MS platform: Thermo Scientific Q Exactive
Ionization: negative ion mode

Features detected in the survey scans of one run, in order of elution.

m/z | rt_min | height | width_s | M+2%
76.039 | 12.30 | 4.2e5 | 8 | -
479.259 | 12.30 | 3.6e5 | 31 | -
250.076 | 12.30 | 3.5e5 | 33 | -
225.054 | 12.30 | 2.7e5 | 24 | -
219.046 | 12.30 | 2.6e5 | 28 | -
116.031 | 12.30 | 1.9e5 | 8 | -
247.946 | 12.30 | 1.8e5 | 26 | -
301.152 | 12.30 | 1.3e5 | 19 | -
382.145 | 12.30 | 1.3e5 | 14 | -
277.087 | 12.30 | 1.3e5 | 15 | -
121.041 | 12.30 | 7.5e4 | 7 | -
397.156 | 12.30 | 6.9e4 | 7 | -
215.033 | 12.32 | 2.6e5 | 28 | -
371.388 | 12.32 | 2.0e5 | 11 | -
181.070 | 12.32 | 1.5e5 | 17 | -
350.155 | 12.32 | 1.3e5 | 21 | -
372.165 | 12.32 | 1.2e5 | 19 | -
242.052 | 12.32 | 1.1e5 | 18 | -
217.029 | 12.32 | 1.0e5 | 15 | -
287.090 | 12.32 | 9.7e4 | 21 | -
376.135 | 12.32 | 6.1e4 | 13 | -
118.001 | 12.34 | 4.4e5 | 10 | -
123.005 | 12.34 | 4.3e5 | 10 | -
105.004 | 12.34 | 2.8e5 | 10 | -
334.127 | 12.34 | 2.5e5 | 29 | -
76.028 | 12.34 | 1.4e5 | 11 | -
200.020 | 12.34 | 1.2e5 | 10 | -
112.040 | 12.34 | 7.8e4 | 15 | -
395.105 | 12.34 | 6.8e4 | 18 | -
77.015 | 12.37 | 3.2e5 | 11 | -
453.162 | 12.37 | 1.8e5 | 25 | -
185.046 | 12.37 | 1.6e5 | 12 | -
75.063 | 12.37 | 1.3e5 | 17 | -
218.043 | 12.37 | 1.3e5 | 17 | -
484.243 | 12.37 | 1.1e5 | 14 | -
168.066 | 12.37 | 1.0e5 | 8 | -
219.175 | 12.37 | 7.5e4 | 38 | -
219.945 | 12.37 | 7.2e4 | 15 | -
534.222 | 12.37 | 6.5e4 | 15 | -
243.090 | 12.39 | 3.4e5 | 21 | -
